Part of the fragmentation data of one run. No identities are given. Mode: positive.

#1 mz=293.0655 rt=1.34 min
85.0289(429) | 102.0917(176) | 159.0440(877) | 177.0546(163) | 179.0333(133) | 187.0389(713) | 191.0339(238) | 191.0704(239) | 193.0494(533) | 195.0289(339) | 202.1071(139) | 204.0416(199) | 205.0494(310) | 209.0445(146) | 215.0337(718) | 216.0408(244) | 217.0492(205) | 219.0651(999) | 221.0444(823) | 229.0496(169) | 232.0362(216) | 233.0441(257) | 243.0285(153) | 245.0444(140) | 247.0599(859) | 263.0548(521) | 275.0551(410) | 293.0648(258)

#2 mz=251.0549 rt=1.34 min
69.0706(34) | 81.0704(60) | 83.0861(25) | 95.0859(77) | 109.1013(32) | 119.0493(61) | 145.0283(51) | 147.0440(124) | 149.0596(45) | 161.0593(20) | 162.0307(26) | 163.0391(30) | 173.0233(72) | 175.0388(186) | 177.0546(320) | 178.0579(24) | 179.0342(20) | 190.0260(63) | 191.0338(289) | 192.0398(42) | 205.0495(999) | 206.0532(102) | 218.0208(44) | 219.0288(324) | 220.0328(27) | 233.0444(672) | 234.0476(71) | 251.0553(22)

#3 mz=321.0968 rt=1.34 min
64.0419(24) | 135.0441(48) | 139.0389(555) | 140.0420(26) | 153.0546(999) | 154.0578(56) | 163.0388(161) | 177.0545(45) | 183.0648(25) | 195.0657(26) | 209.0808(65) | 237.0760(24)

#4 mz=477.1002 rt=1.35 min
65.9021(27) | 80.1067(16) | 80.8771(15) | 98.0713(16) | 147.0051(26) | 153.0184(68) | 162.0286(485) | 163.0355(22) | 169.0473(25) | 192.0030(68) | 193.0112(25) | 247.0604(23) | 263.0552(21) | 337.0530(112) | 477.1004(999)

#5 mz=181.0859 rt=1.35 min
61.0113(46) | 79.0548(63) | 84.9602(227) | 91.0547(196) | 93.0703(374) | 95.0495(56) | 97.0651(42) | 98.0968(59) | 103.0546(146) | 111.0443(39) | 119.0493(53) | 121.0650(509) | 121.1013(42) | 123.0442(44) | 125.0599(80) | 138.0313(60) | 138.0674(56) | 148.0519(49) | 149.0598(153) | 151.0391(68) | 152.9514(46) | 153.0546(90) | 157.0111(75) | 166.0258(61) | 166.0625(351) | 171.0650(67) | 174.9855(36) | 181.0858(999)

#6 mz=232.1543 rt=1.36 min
55.0549(56) | 69.0705(35) | 83.0497(24) | 96.0812(50) | 101.0601(45) | 114.0916(999) | 115.0756(31) | 115.0949(56) | 132.1020(181) | 177.0550(21) | 205.0495(74) | 214.1437(272) | 215.1470(27)

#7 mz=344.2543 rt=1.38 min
96.0812(59) | 114.0916(999) | 115.0950(36) | 131.1180(195) | 214.1435(35) | 227.1754(336) | 228.1593(125) | 228.1794(24) | 244.2019(121) | 326.2438(135) | 327.2260(107)

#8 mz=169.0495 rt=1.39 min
81.0340(53) | 109.0287(283) | 111.0079(21) | 126.0313(163) | 127.0396(40) | 141.0546(999) | 142.0580(55) | 154.0260(37) | 155.0339(205) | 169.0495(353)

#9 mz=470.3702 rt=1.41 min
69.0704(26) | 96.0812(219) | 113.1076(74) | 114.0916(999) | 115.0756(24) | 115.0950(30) | 131.1180(218) | 209.1650(448) | 210.1488(33) | 210.1685(36) | 226.1915(202) | 227.1754(898) | 228.1595(112) | 228.1795(75) | 244.2020(485) | 245.2056(40) | 322.2489(363) | 323.2538(54) | 339.2751(129) | 340.2589(448) | 341.2679(49) | 357.2859(524) | 358.2897(67) | 435.3342(52) | 452.3591(180) | 453.3443(270) | 454.3456(42) | 470.3701(463)

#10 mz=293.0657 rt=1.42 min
85.0290(453) | 153.0186(152) | 159.0442(819) | 177.0182(180) | 177.0541(149) | 187.0391(721) | 191.0344(214) | 191.0704(282) | 193.0497(430) | 195.0288(329) | 203.0336(142) | 204.0413(267) | 205.0495(323) | 209.0443(144) | 215.0341(664) | 216.0411(269) | 217.0494(202) | 219.0652(999) | 221.0445(908) | 229.0491(136) | 232.0363(205) | 233.0444(256) | 243.0285(170) | 245.0444(141) | 247.0601(924) | 263.0551(468) | 275.0551(468) | 293.0662(290)

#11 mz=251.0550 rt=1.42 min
55.0550(33) | 67.0550(43) | 69.0705(69) | 81.0705(128) | 83.0861(53) | 95.0859(126) | 97.1015(37) | 109.1015(59) | 119.0493(63) | 145.0285(43) | 147.0441(127) | 149.0600(37) | 162.0312(29) | 173.0233(86) | 175.0390(213) | 177.0547(337) | 181.0499(30) | 190.0259(59) | 191.0339(279) | 192.0402(44) | 205.0496(999) | 206.0531(96) | 218.0213(38) | 219.0289(357) | 220.0327(35) | 233.0445(701) | 234.0478(75) | 251.0538(30)

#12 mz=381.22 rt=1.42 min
266.1838(999) | 267.1869(299) | 381.2188(148)

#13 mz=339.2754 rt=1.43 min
69.0703(8) | 96.0812(107) | 113.1075(21) | 114.0916(301) | 115.0951(10) | 131.1179(26) | 209.1648(36) | 210.1123(8) | 226.1914(30) | 227.1753(120) | 228.1793(9) | 339.2754(999)

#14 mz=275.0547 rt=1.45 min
79.0217(103) | 90.9481(75) | 131.0493(174) | 159.0439(853) | 176.0471(131) | 177.0542(120) | 179.0334(135) | 187.0389(689) | 191.0704(193) | 201.0545(82) | 204.0416(290) | 205.0493(430) | 207.0290(94) | 215.0336(370) | 216.0408(184) | 218.0207(80) | 219.0652(696) | 220.0684(71) | 229.0493(160) | 232.0369(285) | 233.0443(524) | 243.0289(112) | 247.0240(112) | 247.0596(368) | 257.0445(172) | 260.0314(999) | 261.0344(98) | 275.0548(741)

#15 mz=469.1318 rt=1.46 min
114.0918(112) | 153.0176(73) | 175.0363(285) | 209.1649(21) | 227.1747(64) | 229.0676(31) | 244.2020(20) | 317.0840(999) | 318.0863(75)

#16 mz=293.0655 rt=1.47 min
85.0288(436) | 150.9512(148) | 159.0439(879) | 179.0337(158) | 187.0388(790) | 191.0344(253) | 191.0703(244) | 193.0494(468) | 195.0286(318) | 199.0387(141) | 203.0340(141) | 204.0409(214) | 205.0495(374) | 215.0336(750) | 216.0404(245) | 217.0485(231) | 219.0288(138) | 219.0650(999) | 221.0443(718) | 229.0496(169) | 232.0360(266) | 233.0445(301) | 245.0442(133) | 247.0599(915) | 260.0307(137) | 263.0543(423) | 275.0544(490) | 293.0646(281)

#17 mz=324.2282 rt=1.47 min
69.0705(21) | 98.0604(120) | 110.0602(91) | 114.0915(522) | 126.0553(20) | 131.1179(161) | 151.1228(21) | 152.1069(999) | 153.1105(56) | 166.1224(103) | 176.1069(411) | 177.1100(26) | 193.1333(104) | 194.1175(829) | 195.1206(69) | 228.9282(23) | 324.2286(20)

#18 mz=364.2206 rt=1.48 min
292.1980(28) | 346.2098(999) | 347.2127(122) | 364.2204(916)

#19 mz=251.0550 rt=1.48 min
55.0549(40) | 57.0704(34) | 67.0548(80) | 69.0705(103) | 81.0703(179) | 83.0860(98) | 95.0859(240) | 97.1015(83) | 107.0856(41) | 109.1015(113) | 119.0491(61) | 121.1011(51) | 123.1170(47) | 135.1171(34) | 145.0285(37) | 147.0440(131) | 149.0595(52) | 173.0230(64) | 175.0387(192) | 177.0545(331) | 190.0255(57) | 191.0337(290) | 192.0396(41) | 205.0494(999) | 206.0526(79) | 219.0286(318) | 233.0443(689) | 234.0479(81)

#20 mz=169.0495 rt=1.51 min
65.0392(58) | 81.0340(61) | 93.0339(183) | 109.0287(284) | 111.0077(23) | 111.0443(156) | 125.0598(87) | 126.0313(183) | 134.9200(21) | 141.0546(999) | 142.0579(49) | 151.0389(46) | 154.0259(39) | 155.0340(26) | 169.0495(391)

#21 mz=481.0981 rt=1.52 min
65.9090(38) | 69.0340(33) | 135.0444(28) | 151.0395(41) | 153.0183(999) | 154.0219(26) | 167.0339(617) | 177.0546(30) | 191.0338(146) | 193.0490(28) | 195.0288(120) | 197.0441(73) | 205.0497(38) | 207.0656(24) | 209.0443(20) | 219.0273(23) | 219.0653(38) | 223.0603(73) | 233.0443(149) | 235.0623(33) | 245.0436(71) | 251.0554(27) | 263.0551(101)

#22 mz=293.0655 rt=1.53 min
85.0288(463) | 154.9420(177) | 159.0439(791) | 172.9521(108) | 179.0336(191) | 187.0388(913) | 191.0336(308) | 191.0699(255) | 193.0491(441) | 195.0287(374) | 204.0415(321) | 205.0493(404) | 209.0446(210) | 215.0338(907) | 216.0409(334) | 217.0486(275) | 219.0651(971) | 221.0447(863) | 229.0500(251) | 231.0649(173) | 232.0361(195) | 233.0444(309) | 243.0288(198) | 247.0597(999) | 257.0447(192) | 263.0540(481) | 275.0545(439) | 293.0657(365)

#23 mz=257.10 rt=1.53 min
61.0112(89) | 65.9009(21) | 65.9065(21) | 72.9376(26) | 89.9402(54) | 90.9481(67) | 101.9501(224) | 114.0913(155) | 119.9607(53) | 134.9561(999) | 150.9509(709) | 151.0390(21) | 152.9666(368) | 168.9618(143) | 178.9084(71) | 178.9458(496) | 179.9490(31) | 179.9638(127) | 196.9186(25) | 196.9565(263) | 197.9744(282) | 215.9849(51) | 229.0491(30) | 234.9513(75) | 234.9900(58) | 257.0994(619)

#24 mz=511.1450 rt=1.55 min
65.9023(103) | 65.9077(83) | 65.9108(106) | 85.0288(203) | 153.0189(75) | 163.0384(96) | 165.0184(209) | 167.0702(999) | 173.0231(93) | 177.0181(218) | 191.0341(270) | 195.0289(496) | 219.0287(350) | 231.0276(275) | 233.0443(89) | 247.0602(568) | 261.0383(89) | 273.0750(125) | 299.0920(206) | 301.0710(112) | 315.0868(80) | 317.1028(102) | 327.0865(304) | 341.1007(247) | 343.0800(225) | 345.0964(285) | 355.0828(120) | 369.0962(104)

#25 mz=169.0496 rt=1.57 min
81.0340(60) | 109.0287(276) | 111.0079(22) | 111.0443(27) | 126.0313(177) | 137.0233(87) | 141.0546(999) | 142.0580(53) | 154.0258(34) | 155.0341(20) | 169.0495(368)

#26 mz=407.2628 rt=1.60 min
63.9929(176) | 75.9977(8) | 79.0217(10) | 136.8977(9) | 153.0188(10) | 159.8859(9) | 214.7573(9) | 349.1826(88) | 378.2367(117) | 407.2628(999)

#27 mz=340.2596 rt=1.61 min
64.0306(78) | 69.0704(69) | 96.0812(405) | 113.1077(199) | 114.0916(605) | 115.0755(26) | 115.0948(45) | 208.1812(29) | 209.1649(999) | 210.1676(98) | 226.1915(154) | 227.1753(401) | 228.1591(44) | 228.1790(29) | 322.2487(772) | 323.2529(102) | 340.2594(480)

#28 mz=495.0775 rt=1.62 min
63.9923(299) | 139.0027(106) | 153.0183(68) | 159.0442(83) | 166.9977(80) | 167.0334(149) | 175.0393(65) | 177.0177(124) | 179.0338(82) | 181.0496(194) | 182.0267(120) | 191.0338(130) | 193.0491(101) | 195.0287(198) | 197.0443(251) | 205.0493(191) | 209.0443(999) | 210.0479(99) | 219.0648(193) | 221.0445(200) | 223.0240(65) | 223.0598(74) | 233.0446(326) | 245.0448(94) | 247.0604(219) | 251.0548(66) | 263.0558(110) | 275.0549(120)

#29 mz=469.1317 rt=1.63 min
63.8893(25) | 63.8929(77) | 73.0288(23) | 114.0916(26) | 155.0313(25) | 173.0419(29) | 175.0366(76) | 185.0418(64) | 229.0676(93) | 317.0841(999) | 318.0877(70) | 337.0892(126) | 437.1062(30) | 469.1313(787)

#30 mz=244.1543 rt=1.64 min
67.0548(21) | 85.0653(592) | 113.0599(354) | 114.0640(21) | 114.0915(999) | 115.0948(48) | 132.1019(148)

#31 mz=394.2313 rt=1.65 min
114.0915(7) | 263.1365(19) | 267.1670(7) | 289.0340(117) | 377.2035(14) | 394.2308(999)

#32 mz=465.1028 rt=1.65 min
64.0364(38) | 64.0402(55) | 85.0288(66) | 97.0288(23) | 103.0392(25) | 137.0235(31) | 151.0389(89) | 153.0178(95) | 303.0491(49) | 315.0496(877) | 316.0535(107) | 327.0493(121) | 339.0485(25) | 341.0278(36) | 341.0652(224) | 342.0671(39) | 345.0602(999) | 346.0630(136) | 353.0666(21) | 355.0812(136) | 365.0646(40) | 369.0599(278) | 370.0618(45) | 381.0603(186) | 382.0633(33) | 383.0743(29) | 393.0599(132) | 411.0700(89)

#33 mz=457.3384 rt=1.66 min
64.0372(29) | 69.0704(21) | 96.0811(110) | 113.1075(26) | 114.0916(999) | 115.0950(44) | 131.1179(128) | 195.1487(32) | 209.1648(84) | 214.1432(28) | 226.1912(63) | 227.1752(413) | 228.1591(173) | 228.1790(32) | 244.2019(179) | 308.2332(22) | 309.2155(22) | 322.2482(29) | 327.2274(83) | 339.2748(35) | 340.2591(139) | 341.2396(44) | 357.2856(90) | 439.3275(141) | 440.3133(81)

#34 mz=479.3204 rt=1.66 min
153.0181(135) | 175.0393(6) | 181.0497(5) | 191.0338(18) | 195.0290(17) | 197.0444(11) | 205.0498(10) | 207.0654(5) | 209.0446(6) | 219.0645(12) | 221.0440(8) | 223.0596(8) | 233.0445(27) | 235.0601(5) | 245.0444(9) | 247.0601(11) | 251.0542(7) | 263.0546(18) | 461.3098(12) | 479.3203(999)

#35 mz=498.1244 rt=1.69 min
69.0341(56) | 114.0916(110) | 153.0182(999) | 154.0211(50) | 175.0387(57) | 187.0386(30) | 191.0340(147) | 193.0499(63) | 195.0289(150) | 197.0444(152) | 205.0496(81) | 207.0655(51) | 209.0449(57) | 215.0333(42) | 219.0650(102) | 221.0446(65) | 223.0596(120) | 227.1754(49) | 233.0444(344) | 234.0480(37) | 235.0603(83) | 245.0446(113) | 247.0601(122) | 251.0549(170) | 255.1702(31) | 263.0549(338) | 264.0583(37) | 275.0557(57)

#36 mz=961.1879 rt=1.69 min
69.0341(25) | 153.0181(999) | 154.0214(43) | 175.0389(40) | 191.0338(97) | 193.0494(36) | 195.0287(103) | 197.0443(106) | 205.0495(53) | 207.0650(47) | 209.0443(59) | 215.0336(28) | 219.0650(76) | 221.0443(51) | 223.0255(21) | 223.0598(92) | 233.0443(259) | 235.0599(66) | 245.0442(81) | 247.0599(106) | 251.0547(160) | 263.0547(342) | 264.0582(27) | 275.0547(68) | 293.0654(27)

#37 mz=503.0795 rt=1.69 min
64.0297(532) | 64.0334(226) | 85.9789(40) | 114.0914(73) | 153.0183(78) | 219.9957(41) | 376.8317(51) | 446.3402(40) | 503.0800(999)

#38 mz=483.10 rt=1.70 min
69.0341(40) | 153.0182(999) | 154.0216(450) | 155.0228(116) | 175.0388(46) | 191.0338(128) | 192.0374(99) | 193.0519(40) | 194.0530(40) | 195.0289(117) | 196.0322(78) | 197.0457(96) | 198.0481(71) | 205.0494(78) | 206.0529(71) | 219.0654(59) | 220.0687(66) | 223.0614(46) | 224.0634(44) | 233.0443(176) | 234.0478(174) | 235.0522(44) | 236.0639(41) | 245.0443(55) | 246.0475(65) | 248.0636(52) | 263.0547(71) | 264.0583(106)

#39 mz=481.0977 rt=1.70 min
69.0342(34) | 153.0183(999) | 154.0216(45) | 159.0441(25) | 175.0391(61) | 187.0391(24) | 191.0341(161) | 193.0499(67) | 195.0288(164) | 197.0446(115) | 205.0497(95) | 207.0290(26) | 207.0650(57) | 209.0448(55) | 215.0333(43) | 217.0486(31) | 219.0290(23) | 219.0650(84) | 221.0449(54) | 223.0233(23) | 223.0601(65) | 233.0446(242) | 235.0599(66) | 245.0445(92) | 247.0603(83) | 251.0548(59) | 263.0550(155) | 275.0539(29)

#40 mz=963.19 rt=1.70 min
153.0183(999) | 154.0216(228) | 155.0228(34) | 175.0391(40) | 191.0340(109) | 192.0375(36) | 193.0504(39) | 195.0290(115) | 197.0449(100) | 205.0497(56) | 207.0656(43) | 209.0447(47) | 219.0652(66) | 221.0447(54) | 223.0603(98) | 224.0635(36) | 233.0445(245) | 234.0479(105) | 235.0614(58) | 245.0445(70) | 246.0480(35) | 247.0604(77) | 248.0636(39) | 251.0551(145) | 252.0583(60) | 263.0550(274) | 264.0584(132) | 275.0550(46)

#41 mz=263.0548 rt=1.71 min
55.0185(87) | 119.0495(116) | 147.0442(376) | 153.0547(162) | 161.0599(93) | 174.0312(106) | 175.0390(625) | 178.0260(104) | 179.0702(159) | 180.0050(81) | 189.0546(206) | 192.0418(168) | 193.0494(193) | 195.0289(999) | 196.0327(81) | 199.0391(73) | 202.0263(167) | 203.0339(135) | 207.0654(300) | 217.0497(371) | 220.0366(179) | 227.0341(167) | 230.0209(247) | 235.0601(363) | 245.0445(513) | 246.0478(71) | 248.0313(72) | 263.0549(174)

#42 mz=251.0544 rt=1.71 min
81.0705(23) | 95.0859(24) | 119.0492(36) | 147.0440(45) | 153.0546(45) | 162.0307(30) | 163.0386(109) | 164.0466(21) | 175.0385(39) | 177.0543(104) | 181.0493(20) | 190.0256(52) | 191.0337(999) | 192.0372(81) | 195.0650(28) | 205.0493(485) | 206.0528(46) | 208.0363(59) | 218.0204(36) | 219.0285(127) | 223.0598(76) | 233.0441(413) | 234.0477(41) | 251.0549(61)

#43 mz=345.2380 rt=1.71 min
55.0548(32) | 69.0704(28) | 96.0811(71) | 101.0599(21) | 114.0915(999) | 115.0755(34) | 115.0949(39) | 132.1018(152) | 214.1435(27) | 227.1751(77) | 228.1591(580) | 229.1623(45) | 245.1856(148) | 327.2273(200) | 328.2306(28)

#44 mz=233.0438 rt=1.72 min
64.0416(39) | 145.0287(55) | 149.0600(31) | 162.0313(153) | 165.0185(39) | 173.0237(114) | 177.0548(276) | 178.0583(22) | 190.0263(362) | 191.0298(33) | 201.0186(68) | 205.0498(999) | 206.0530(97) | 218.0212(203) | 233.0447(516)

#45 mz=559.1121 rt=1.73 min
64.0060(433) | 64.0093(88) | 65.8987(27) | 79.0217(477) | 87.9583(24) | 105.1068(26) | 153.0182(999) | 175.0392(27) | 191.0340(116) | 193.0493(37) | 195.0290(164) | 197.0446(58) | 205.0493(40) | 207.0302(25) | 207.0656(33) | 209.0448(40) | 219.0650(116) | 221.0447(50) | 223.0607(57) | 233.0443(318) | 235.0604(50) | 245.0453(115) | 247.0598(52) | 251.0549(122) | 263.0544(343) | 275.0554(32) | 338.9212(25) | 545.4084(24)

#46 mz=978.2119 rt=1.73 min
69.0342(28) | 153.0182(999) | 154.0216(75) | 175.0391(31) | 191.0338(92) | 193.0495(43) | 195.0288(127) | 197.0446(120) | 205.0496(59) | 207.0657(33) | 209.0449(49) | 219.0649(80) | 221.0448(66) | 223.0261(28) | 223.0600(128) | 233.0444(299) | 234.0474(47) | 235.0602(72) | 245.0445(75) | 247.0602(114) | 251.0548(275) | 252.0585(37) | 263.0549(477) | 264.0577(56) | 275.0547(88) | 281.0657(37) | 293.0648(41) | 311.0756(50)

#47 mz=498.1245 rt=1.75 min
69.0340(29) | 114.0917(41) | 153.0181(999) | 154.0219(78) | 167.0335(75) | 175.0398(27) | 177.0539(28) | 187.0393(25) | 191.0343(190) | 193.0498(79) | 195.0287(166) | 197.0447(172) | 205.0496(98) | 207.0650(44) | 209.0440(99) | 215.0333(39) | 219.0649(114) | 221.0429(72) | 223.0594(117) | 233.0445(407) | 234.0466(33) | 235.0598(98) | 245.0443(106) | 247.0596(112) | 251.0549(181) | 263.0544(359) | 264.0602(34) | 275.0547(37)

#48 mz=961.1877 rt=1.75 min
69.0342(27) | 152.0345(31) | 153.0182(999) | 153.0540(22) | 154.0215(30) | 175.0391(34) | 191.0337(115) | 193.0496(40) | 195.0289(137) | 197.0447(89) | 205.0494(65) | 207.0645(44) | 209.0446(60) | 215.0346(23) | 219.0650(75) | 221.0447(50) | 223.0600(104) | 233.0444(285) | 235.0600(71) | 245.0444(64) | 247.0600(105) | 251.0550(174) | 257.0441(25) | 263.0549(352) | 264.0580(28) | 275.0551(54) | 293.0647(39) | 311.0766(28)

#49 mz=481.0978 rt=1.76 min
64.0309(38) | 64.0347(38) | 69.0339(24) | 85.0287(36) | 153.0182(999) | 154.0215(56) | 159.0439(27) | 175.0387(58) | 181.0496(40) | 191.0340(112) | 193.0495(51) | 195.0286(102) | 197.0447(67) | 205.0493(66) | 207.0646(34) | 209.0437(33) | 215.0333(25) | 219.0650(67) | 221.0442(45) | 223.0604(49) | 233.0443(187) | 234.0482(25) | 235.0605(48) | 245.0445(69) | 247.0600(56) | 251.0547(49) | 263.0547(121) | 275.0542(39)

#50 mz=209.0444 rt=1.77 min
107.0857(14) | 121.0284(16) | 121.0648(15) | 125.0595(13) | 133.0285(69) | 134.9199(18) | 149.0234(65) | 149.0596(21) | 150.0310(193) | 153.0543(20) | 165.0549(48) | 166.0260(22) | 167.9538(19) | 168.9172(19) | 174.9850(19) | 177.0181(413) | 177.0532(14) | 178.0215(40) | 181.0494(146) | 184.9695(57) | 185.9276(47) | 185.9646(21) | 186.9272(49) | 191.0338(35) | 194.0209(333) | 195.0247(20) | 203.9382(90) | 209.0443(999)

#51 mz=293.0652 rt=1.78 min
153.0183(99) | 159.0440(59) | 175.0388(34) | 176.0465(33) | 179.0339(50) | 187.0389(56) | 191.0336(34) | 192.0415(34) | 193.0495(74) | 195.0287(56) | 199.0389(42) | 204.0417(60) | 205.0494(72) | 207.0288(40) | 215.0336(78) | 216.0415(39) | 219.0651(129) | 221.0443(133) | 232.0364(34) | 233.0444(106) | 243.0286(120) | 247.0601(171) | 257.0438(33) | 260.0315(45) | 263.0547(316) | 265.0706(39) | 275.0547(105) | 293.0653(999)

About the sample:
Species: Euphorbiaceae
MS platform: Q-Exactive Plus
Study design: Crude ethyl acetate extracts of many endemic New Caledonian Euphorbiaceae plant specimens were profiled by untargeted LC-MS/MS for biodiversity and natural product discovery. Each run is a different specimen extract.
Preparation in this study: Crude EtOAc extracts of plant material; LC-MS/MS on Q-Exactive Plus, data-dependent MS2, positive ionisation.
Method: Q-Exactive Plus, ddMS2, positive mode
Setting: New Caledonia
Extract: ethyl acetate
Material: plant crude extract
Title: New Caledonian Euphorbiaceae part2
MassIVE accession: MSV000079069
